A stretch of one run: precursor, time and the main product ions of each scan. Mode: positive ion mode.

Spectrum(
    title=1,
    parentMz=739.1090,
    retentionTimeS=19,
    data=[(100.0770,13),(101.0578,12),(102.0637,5),(118.0866,100),(119.0900,8),(622.0292,32)]
)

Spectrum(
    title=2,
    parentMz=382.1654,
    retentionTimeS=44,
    data=[(84.9608,6),(138.0229,5),(139.0246,2),(151.0631,2),(156.0339,18),(174.0434,5),(184.0281,90),(185.0328,6),(186.0248,2),(202.0394,100),(203.0421,7),(220.0490,32),(255.1046,2),(283.0958,15),(301.1075,6)]
)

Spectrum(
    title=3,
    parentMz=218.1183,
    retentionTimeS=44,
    data=[(84.9601,5),(86.0976,12),(116.9720,5),(122.0572,100),(128.0535,10),(130.0628,8),(132.0445,8),(137.0623,5),(138.0234,5),(140.0684,5),(146.0657,13),(156.0100,12),(156.0323,10),(176.9877,5),(190.0066,5),(192.0503,5)]
)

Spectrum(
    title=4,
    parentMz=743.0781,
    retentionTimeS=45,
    data=[(122.0582,15),(644.0103,100),(645.0107,16),(646.0104,3)]
)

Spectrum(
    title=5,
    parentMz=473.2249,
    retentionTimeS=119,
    data=[(116.0698,11),(122.0596,7),(195.0769,76),(196.0794,10),(223.0718,100),(224.0748,19),(294.1454,6),(295.1463,5),(322.1411,4)]
)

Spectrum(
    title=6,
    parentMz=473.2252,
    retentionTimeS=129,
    data=[(116.0719,14),(120.0430,3),(166.0489,6),(167.0815,3),(195.0772,52),(196.0776,8),(213.0874,5),(223.0718,100),(224.0749,12),(260.1377,2),(294.1419,13),(295.1519,4),(322.1374,9)]
)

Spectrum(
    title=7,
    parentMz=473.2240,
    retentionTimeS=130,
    data=[(116.0704,15),(166.0513,4),(195.0767,50),(196.0792,9),(213.0865,4),(214.0936,2),(223.0710,100),(224.0735,12),(232.1421,3),(241.0824,3),(276.1336,3),(294.1455,7),(322.1404,12)]
)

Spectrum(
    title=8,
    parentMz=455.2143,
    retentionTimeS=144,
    data=[(116.0684,8),(122.0616,8),(133.0772,7),(166.0530,12),(195.0763,94),(196.0782,12),(197.0855,7),(213.0977,9),(214.1097,5),(223.0718,100),(224.0758,14),(294.1456,8),(322.1389,6)]
)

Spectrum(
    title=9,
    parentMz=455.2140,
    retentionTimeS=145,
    data=[(116.0708,11),(122.0599,4),(161.0708,4),(166.0507,3),(195.0770,59),(196.0789,6),(223.0715,100),(224.0738,13),(232.1440,4),(294.1450,12),(295.1490,3),(322.1375,7)]
)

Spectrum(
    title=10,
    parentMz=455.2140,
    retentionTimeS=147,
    data=[(70.0662,2),(116.0706,13),(122.0608,3),(161.0703,3),(166.0502,2),(167.0797,2),(195.0767,73),(196.0798,9),(213.0873,3),(223.0717,100),(224.0745,14),(232.1454,3),(294.1451,11),(322.1394,5)]
)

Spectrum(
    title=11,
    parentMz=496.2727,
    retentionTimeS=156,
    data=[(70.0672,8),(115.0879,7),(116.0692,8),(127.0862,12),(155.0817,100),(156.0871,8),(187.1110,6),(215.1380,7),(225.1221,6),(226.1552,19),(254.1512,43),(255.1519,8),(274.1012,6),(369.2134,13),(401.1720,6),(449.1733,6),(481.2491,6)]
)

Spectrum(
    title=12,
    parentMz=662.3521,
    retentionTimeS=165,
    data=[(147.0744,4),(215.1371,9),(231.1142,14),(245.1251,4),(345.1942,35),(346.2011,6),(373.1862,45),(374.1945,9),(384.2072,4),(402.2133,59),(403.2185,17),(412.2019,4),(430.2102,56),(431.2096,20),(432.1983,4),(472.2509,5),(484.2515,4),(501.2784,6),(529.2780,100),(530.2793,31),(531.2752,5),(622.0266,7)]
)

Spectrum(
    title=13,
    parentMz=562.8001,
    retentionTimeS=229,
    data=[(70.0633,5),(120.0804,4),(129.1014,4),(137.0594,11),(151.0390,7),(169.1374,5),(172.0741,6),(183.1491,11),(186.1223,9),(201.1214,4),(214.1199,4),(215.1393,100),(216.1413,12),(217.0809,4),(241.0878,4),(298.1412,5),(311.1726,4),(325.1482,4),(340.1619,5),(370.1404,4),(430.2009,4),(452.1776,4)]
)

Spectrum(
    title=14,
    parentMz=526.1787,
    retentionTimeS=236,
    data=[(86.0966,4),(87.1045,3),(129.1006,3),(180.1007,3),(214.9549,4),(229.0719,3),(351.1629,3),(357.1787,3),(369.1748,6),(387.1886,8),(388.1892,5),(405.1977,7),(423.2038,5),(443.1360,3),(467.1416,7),(485.1510,57),(486.1519,21),(487.1479,4),(503.1632,100),(504.1671,24),(505.1648,10),(521.1687,6)]
)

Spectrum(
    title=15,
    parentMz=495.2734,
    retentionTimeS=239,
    data=[(84.0816,6),(85.0294,24),(126.0224,57),(144.1021,16),(163.1472,11),(181.1590,26),(191.1452,9),(201.1271,6),(206.0782,6),(209.1537,9),(227.1665,9),(245.1806,13),(270.2111,6),(283.1916,11),(311.1771,9),(316.1570,18),(334.1672,16),(369.2772,19),(370.2586,79),(371.2631,21),(495.2771,100)]
)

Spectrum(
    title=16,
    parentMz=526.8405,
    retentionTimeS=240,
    data=[(86.0949,29),(120.0813,8),(129.1002,9),(143.1171,34),(147.1140,17),(157.1347,100),(158.1331,7),(171.1135,26),(183.1500,7),(185.1306,24),(185.1651,13),(199.1091,12),(227.1021,41),(242.1494,31),(243.1590,7),(260.1981,29),(270.1835,32),(284.1982,7),(340.1913,22),(486.2916,72),(487.2967,19),(488.2865,10)]
)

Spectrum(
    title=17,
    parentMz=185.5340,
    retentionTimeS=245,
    data=[(84.9600,5),(118.0419,13),(137.0258,9),(146.0303,8),(147.0091,37),(152.0622,26),(156.0152,29),(160.0287,5),(163.0575,6),(165.0210,50),(170.0672,6),(174.0260,100),(180.0537,5),(181.0646,20),(183.0310,7)]
)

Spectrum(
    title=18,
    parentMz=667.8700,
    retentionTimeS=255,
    data=[(70.0645,5),(169.1330,11),(172.0698,3),(183.1502,4),(186.1223,3),(197.1284,6),(211.1437,9),(214.1185,6),(217.0804,2),(229.1547,100),(230.1584,16),(259.1047,2),(308.1949,5),(370.1342,4),(371.1212,3),(388.1444,3),(407.2634,5),(425.2771,4),(584.2302,3),(622.0295,5),(635.4169,4),(666.2714,3)]
)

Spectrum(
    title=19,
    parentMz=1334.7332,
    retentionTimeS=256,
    data=[(229.1561,27),(308.2052,6),(407.2666,16),(408.2580,7),(425.2759,20),(506.3319,5),(601.2561,7),(635.4125,64),(636.4149,25),(637.4445,8),(666.2730,6),(683.3038,30),(684.3158,6),(700.3242,23),(701.3335,13),(797.3923,9),(848.5110,6),(893.4363,8),(910.4691,25),(911.4634,9),(1106.5844,21),(1334.7343,100)]
)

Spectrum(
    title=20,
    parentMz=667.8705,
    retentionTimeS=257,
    data=[(70.0659,9),(86.0961,5),(143.1202,6),(169.1340,9),(172.0704,8),(183.1488,7),(197.1284,7),(211.1388,7),(217.0836,6),(229.1194,6),(229.1552,100),(230.1567,20),(342.1425,5),(407.2720,8),(440.1367,5),(469.2010,5),(487.2044,5),(584.2430,8),(620.2822,5),(622.0293,40),(623.0367,8),(665.2903,5)]
)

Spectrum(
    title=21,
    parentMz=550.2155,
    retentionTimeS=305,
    data=[(393.2158,4),(411.2227,30),(412.2279,8),(429.2331,30),(430.2335,6),(434.9739,3),(447.2419,69),(448.2458,27),(509.1868,43),(510.1966,6),(511.1931,4),(527.1979,100),(528.2048,24),(529.1971,9),(530.1986,4),(545.2062,26),(546.2144,11),(547.2195,5),(547.3373,5)]
)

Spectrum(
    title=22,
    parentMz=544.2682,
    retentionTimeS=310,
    data=[(130.0664,3),(271.1440,4),(339.2623,3),(453.2628,4),(506.2133,4),(508.2515,5),(524.2333,3),(526.2581,6),(542.2466,6),(544.2683,100)]
)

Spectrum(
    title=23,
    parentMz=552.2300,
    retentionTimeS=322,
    data=[(161.1337,8),(163.1485,7),(175.1471,9),(201.1638,9),(269.1021,8),(357.2749,7),(395.2258,73),(396.2305,30),(413.2381,100),(414.2382,29),(431.2479,36),(432.2496,11),(449.2552,6),(493.1929,93),(494.1950,38),(495.1969,11),(505.1959,11),(511.2057,75),(512.2029,26),(513.2019,9),(529.2170,46),(530.2251,12)]
)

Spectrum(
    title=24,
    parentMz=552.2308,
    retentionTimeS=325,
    data=[(147.1164,5),(161.1348,5),(163.1500,6),(357.2813,8),(395.2259,53),(396.2288,18),(399.1232,5),(413.2366,79),(414.2366,24),(431.2486,25),(432.2521,9),(493.1927,82),(494.1963,20),(495.1948,5),(511.2055,100),(512.2021,22),(513.2021,9),(529.2141,70),(530.2179,10),(531.2092,9),(547.2222,13),(549.2288,5)]
)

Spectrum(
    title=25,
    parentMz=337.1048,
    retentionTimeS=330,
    data=[(95.0870,4),(124.0742,14),(133.1019,4),(134.0987,6),(180.1026,100),(181.1038,9),(204.0336,24),(205.0370,4),(206.0475,10),(222.0455,11),(224.0598,9),(303.1736,6),(329.1160,13),(330.1158,5),(331.1310,5),(337.1020,12)]
)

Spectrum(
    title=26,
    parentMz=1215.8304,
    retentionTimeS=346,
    data=[(819.5035,3),(820.5105,2),(821.5222,38),(822.5266,22),(823.5394,100),(824.5425,51),(825.5472,13),(826.5409,2),(827.5355,2)]
)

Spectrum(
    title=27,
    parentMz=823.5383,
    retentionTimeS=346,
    data=[(413.2385,10),(429.2488,16),(430.2482,5),(431.2443,13),(432.2502,7),(435.2486,13),(436.2513,4),(447.2439,7),(449.2552,20),(450.2634,5),(465.2564,13),(466.2539,4),(467.2696,10),(624.3701,4),(625.3788,5),(625.8756,4),(626.3873,4),(787.5195,4),(805.5286,15),(820.5156,4),(821.5230,68),(823.5369,100)]
)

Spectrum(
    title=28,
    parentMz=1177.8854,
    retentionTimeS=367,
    data=[(339.2688,10),(340.2723,3),(357.2796,100),(358.2827,44),(359.2857,5),(375.2897,31),(376.2932,8),(393.3000,4),(767.5818,5),(768.5850,3),(785.5922,25),(786.5956,14),(787.5991,4)]
)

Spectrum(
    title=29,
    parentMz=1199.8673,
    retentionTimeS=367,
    data=[(415.2826,100),(416.2861,26),(417.2895,4),(433.2929,13),(434.2968,3),(807.5746,18),(808.5776,10),(809.5813,3)]
)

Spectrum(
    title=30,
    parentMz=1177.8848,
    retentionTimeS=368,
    data=[(339.2690,6),(357.2794,100),(358.2827,26),(359.2859,3),(375.2897,17),(376.2933,4),(393.3003,2),(767.5817,2),(785.5919,11),(786.5954,6)]
)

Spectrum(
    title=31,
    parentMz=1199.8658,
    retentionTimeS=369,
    data=[(413.2669,35),(414.2705,10),(415.2823,100),(416.2859,25),(417.2888,4),(433.2929,14),(434.2966,4),(807.5740,15),(808.5778,8),(809.5801,2)]
)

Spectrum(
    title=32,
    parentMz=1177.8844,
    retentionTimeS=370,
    data=[(339.2685,6),(340.2726,3),(355.2662,3),(357.2791,100),(358.2816,28),(359.2846,3),(373.2730,5),(375.2890,17),(376.2943,4),(767.5827,2),(785.5918,11),(786.5950,6)]
)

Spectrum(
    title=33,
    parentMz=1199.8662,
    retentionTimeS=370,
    data=[(357.2804,3),(413.2658,30),(414.2709,12),(415.2824,100),(416.2845,25),(417.2890,4),(433.2914,12),(434.2954,5),(807.5733,12),(808.5762,7),(809.5723,3)]
)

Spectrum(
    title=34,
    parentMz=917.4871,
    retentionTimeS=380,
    data=[(169.0480,2),(917.4880,100)]
)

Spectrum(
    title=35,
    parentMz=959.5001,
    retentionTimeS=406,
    data=[(169.0517,3),(959.4950,100)]
)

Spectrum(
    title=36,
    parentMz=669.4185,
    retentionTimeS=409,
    data=[(312.3091,2),(622.0295,11),(669.4197,100)]
)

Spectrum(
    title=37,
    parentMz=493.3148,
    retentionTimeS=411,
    data=[(123.1147,4),(179.0699,6),(493.3144,100)]
)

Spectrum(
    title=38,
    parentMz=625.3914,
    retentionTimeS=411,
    data=[(351.9602,2),(393.9700,3),(455.9884,3),(475.9959,3),(477.9921,4),(540.0067,13),(558.0170,4),(622.0297,100),(623.0320,25),(625.3937,2)]
)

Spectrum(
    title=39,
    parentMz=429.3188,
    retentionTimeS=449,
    data=[(165.0903,14),(311.2932,100),(312.2971,18),(429.3200,88)]
)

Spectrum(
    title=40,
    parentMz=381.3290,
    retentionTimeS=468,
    data=[(111.0388,13),(127.0328,9),(129.0481,19),(145.0427,17),(347.2881,7),(350.1906,5),(363.3171,20),(364.3190,4),(365.2963,5),(381.3309,100)]
)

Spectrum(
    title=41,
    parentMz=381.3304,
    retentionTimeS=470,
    data=[(111.0371,10),(127.0340,6),(128.0342,5),(129.0487,23),(130.0538,5),(145.0458,15),(347.2911,6),(348.2941,4),(363.3172,16),(364.3159,4),(365.2987,4),(381.3308,100)]
)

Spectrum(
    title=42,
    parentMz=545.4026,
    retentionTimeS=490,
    data=[(184.8875,5),(545.4029,100)]
)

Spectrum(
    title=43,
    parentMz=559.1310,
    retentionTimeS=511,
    data=[(185.8854,1),(223.0651,6),(224.0632,4),(225.0486,5),(226.0446,3),(227.0342,1),(281.0500,2),(283.0513,2),(286.0111,3),(287.0066,4),(299.0639,5),(300.0638,2),(301.0601,4),(302.0634,2),(303.0501,2),(312.3008,1),(355.0681,1),(356.0721,4),(357.0642,6),(358.0650,3),(559.1304,100)]
)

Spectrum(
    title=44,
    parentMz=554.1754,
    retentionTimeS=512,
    data=[(199.1351,31),(207.0297,16),(223.0633,97),(224.0657,15),(225.0433,43),(226.0419,11),(266.9998,26),(268.9820,10),(281.0518,24),(282.0508,14),(285.0099,47),(286.0070,13),(299.0623,51),(300.0594,18),(311.2986,24),(355.0694,100),(356.0661,28),(357.0674,22),(371.1042,17),(550.6303,44),(551.6324,92),(552.6429,20)]
)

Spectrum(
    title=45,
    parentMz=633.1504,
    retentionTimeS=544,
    data=[(223.0645,6),(224.0656,2),(225.0448,2),(225.0626,2),(227.0371,2),(267.0007,2),(281.0524,2),(283.0532,3),(286.0107,3),(287.0078,4),(299.0631,2),(300.0637,3),(301.0629,3),(343.0148,2),(355.0680,6),(356.0726,5),(357.0692,10),(358.0676,2),(361.0303,2),(371.0989,2),(373.0967,3),(633.1497,100)]
)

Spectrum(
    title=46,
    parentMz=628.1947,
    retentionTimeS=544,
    data=[(149.0465,8),(207.0331,8),(223.0638,43),(224.0659,8),(225.0435,19),(266.9984,13),(281.0519,19),(285.0111,29),(286.0128,10),(297.0805,6),(299.0613,40),(300.0631,10),(341.0174,12),(355.0691,100),(356.0705,33),(357.0673,23),(359.0287,23),(360.0280,6),(371.1014,24),(372.1034,11),(429.0871,11),(430.0856,7)]
)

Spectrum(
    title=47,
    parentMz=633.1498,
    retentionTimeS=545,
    data=[(167.0505,2),(223.0643,3),(225.0573,5),(227.0416,2),(267.0001,4),(268.9976,2),(282.0492,4),(283.0475,3),(283.2656,6),(284.8128,3),(285.0045,3),(299.0706,2),(300.0551,3),(301.0621,2),(311.2925,3),(355.0666,6),(356.0676,3),(357.0670,10),(358.0677,4),(361.0270,3),(633.1483,100)]
)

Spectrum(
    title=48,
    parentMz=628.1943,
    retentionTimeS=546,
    data=[(73.0469,8),(137.0072,13),(167.0550,8),(223.0650,41),(224.0637,7),(225.0459,19),(266.9988,21),(268.9944,7),(281.0494,11),(283.2685,6),(285.0126,20),(286.0069,7),(299.0611,22),(355.0705,100),(356.0693,28),(357.0671,17),(359.0249,12),(360.0334,6),(371.1047,28),(372.1029,14),(391.3002,7),(429.0928,7)]
)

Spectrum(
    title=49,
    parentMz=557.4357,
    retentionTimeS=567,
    data=[(80.9482,4),(242.8559,5),(282.2777,10),(284.8123,4),(297.2907,8),(557.4384,100)]
)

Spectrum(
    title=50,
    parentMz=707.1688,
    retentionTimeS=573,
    data=[(223.0640,3),(224.0651,2),(225.0407,1),(225.0588,2),(266.9982,2),(281.0510,2),(283.0502,2),(285.0089,2),(299.0651,3),(300.0596,2),(301.0604,4),(302.0576,1),(341.0166,1),(343.0128,2),(355.0688,5),(356.0713,4),(357.0681,7),(358.0679,2),(361.0254,2),(372.1005,1),(431.0822,1),(707.1685,100)]
)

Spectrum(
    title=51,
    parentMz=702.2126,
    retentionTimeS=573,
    data=[(73.0486,11),(149.0446,10),(223.0634,45),(224.0614,10),(225.0435,20),(266.9992,14),(281.0527,24),(285.0109,27),(286.0090,11),(287.0089,8),(297.0818,12),(299.0624,44),(341.0176,24),(355.0711,100),(356.0698,38),(357.0688,25),(359.0300,40),(360.0288,17),(361.0278,12),(371.0991,30),(372.0977,8),(429.0889,24)]
)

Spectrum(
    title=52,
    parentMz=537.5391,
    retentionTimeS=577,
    data=[(162.9058,6),(184.8878,14),(281.2974,22),(282.2783,100),(283.2851,16),(299.3052,28),(318.7926,5),(336.7995,7),(355.0720,6),(363.7902,9),(381.8020,6),(537.5453,7)]
)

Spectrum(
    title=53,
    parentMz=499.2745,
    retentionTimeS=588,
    data=[(497.3871,6),(499.2739,100)]
)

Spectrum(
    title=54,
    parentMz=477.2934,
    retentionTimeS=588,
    data=[(91.0534,4),(121.0112,3),(147.1193,12),(184.8868,7),(251.0479,6),(253.0430,100),(254.0475,12),(255.0477,3),(271.0520,8),(293.0685,3),(309.1050,75),(310.1087,17),(327.1166,9),(365.1665,28),(366.1685,10),(421.2296,3),(461.2556,8)]
)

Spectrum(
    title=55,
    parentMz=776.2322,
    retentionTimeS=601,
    data=[(149.0430,7),(223.0638,26),(225.0455,7),(266.9991,9),(281.0517,19),(285.0095,18),(297.0833,8),(299.0627,38),(300.0616,9),(341.0178,13),(355.0701,100),(356.0714,33),(357.0658,18),(359.0299,28),(360.0305,8),(361.0276,9),(371.1006,25),(372.0995,8),(373.0971,7),(429.0877,23),(430.0908,10),(445.1223,10)]
)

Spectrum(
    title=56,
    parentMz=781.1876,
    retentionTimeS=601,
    data=[(149.0451,2),(223.0620,3),(224.0649,2),(225.0528,4),(281.0499,3),(285.0100,2),(286.0118,4),(287.0101,3),(299.0628,3),(300.0632,3),(301.0619,4),(341.0208,2),(355.0696,11),(356.0689,9),(357.0690,12),(359.0304,5),(360.0287,4),(361.0296,5),(371.1017,2),(373.0995,3),(431.0865,3),(781.1872,100)]
)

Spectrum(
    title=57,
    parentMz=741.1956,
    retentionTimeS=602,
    data=[(73.0465,10),(147.0678,15),(149.0452,30),(167.0554,21),(221.0845,18),(225.0433,23),(239.0972,18),(281.0522,44),(282.0511,10),(285.0082,9),(299.0611,100),(300.0627,19),(301.0594,13),(341.0191,23),(344.9754,12),(355.0701,15),(359.0269,46),(360.0296,13),(361.0259,8),(415.0372,29),(416.0361,10),(429.0892,8)]
)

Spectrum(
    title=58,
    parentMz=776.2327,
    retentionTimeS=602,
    data=[(149.0455,7),(223.0634,25),(224.0623,6),(225.0476,8),(266.9970,6),(281.0540,16),(282.0535,7),(285.0072,18),(299.0613,37),(300.0608,8),(341.0120,6),(355.0698,100),(356.0695,26),(357.0652,14),(359.0296,22),(360.0267,6),(361.0308,11),(371.1022,20),(373.0892,7),(429.0892,12),(430.0881,6),(445.1224,6)]
)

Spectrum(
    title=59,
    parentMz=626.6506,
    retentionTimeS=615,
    data=[(190.9026,16),(292.9329,5),(331.9518,7),(332.9473,7),(393.9671,5),(394.9714,6),(415.9641,5),(476.9938,8),(478.9928,9),(540.0026,8),(541.0070,24),(542.0081,6),(559.0148,8),(622.9680,6),(623.0308,99),(624.0344,100),(625.0350,7)]
)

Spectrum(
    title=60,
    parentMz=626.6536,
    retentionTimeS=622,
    data=[(190.8984,7),(192.9085,5),(355.0676,7),(476.9920,6),(478.9976,7),(540.0028,6),(541.0209,10),(542.0067,13),(622.0305,6),(623.0338,100),(624.0325,59),(625.0391,7)]
)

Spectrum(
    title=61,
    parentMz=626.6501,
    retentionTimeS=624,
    data=[(107.9671,5),(190.9022,8),(299.0632,5),(355.0684,8),(394.9716,7),(456.9875,5),(478.9915,5),(540.0004,5),(541.0110,14),(542.0213,5),(559.0327,6),(622.0284,6),(623.0331,100),(624.0338,74)]
)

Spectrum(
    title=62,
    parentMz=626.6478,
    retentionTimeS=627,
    data=[(190.9040,9),(223.0652,5),(355.0685,8),(374.9731,5),(394.9747,5),(478.9975,5),(541.0092,9),(542.0126,8),(559.0189,7),(622.0363,5),(623.0306,100),(623.5344,5),(624.0315,83),(624.6335,5),(625.0321,7)]
)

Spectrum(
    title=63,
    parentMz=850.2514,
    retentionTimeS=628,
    data=[(149.0449,7),(223.0639,21),(225.0446,7),(266.9993,7),(281.0508,14),(285.0101,13),(297.0817,8),(299.0613,21),(300.0614,7),(341.0179,14),(355.0701,100),(356.0706,28),(357.0664,15),(359.0292,25),(360.0304,12),(371.1004,36),(372.1030,12),(373.0943,8),(429.0880,26),(430.0868,6),(431.0907,6),(445.1187,16)]
)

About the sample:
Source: Acinonyx jubatus
Mass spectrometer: maXis
Preparation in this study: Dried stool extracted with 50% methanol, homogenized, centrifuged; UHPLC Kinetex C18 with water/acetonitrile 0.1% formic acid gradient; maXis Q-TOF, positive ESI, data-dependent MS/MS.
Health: healthy
Material: feces
Time: day 10 of diet change
Title: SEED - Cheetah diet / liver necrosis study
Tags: cheetah, liver, diet, food, fecal
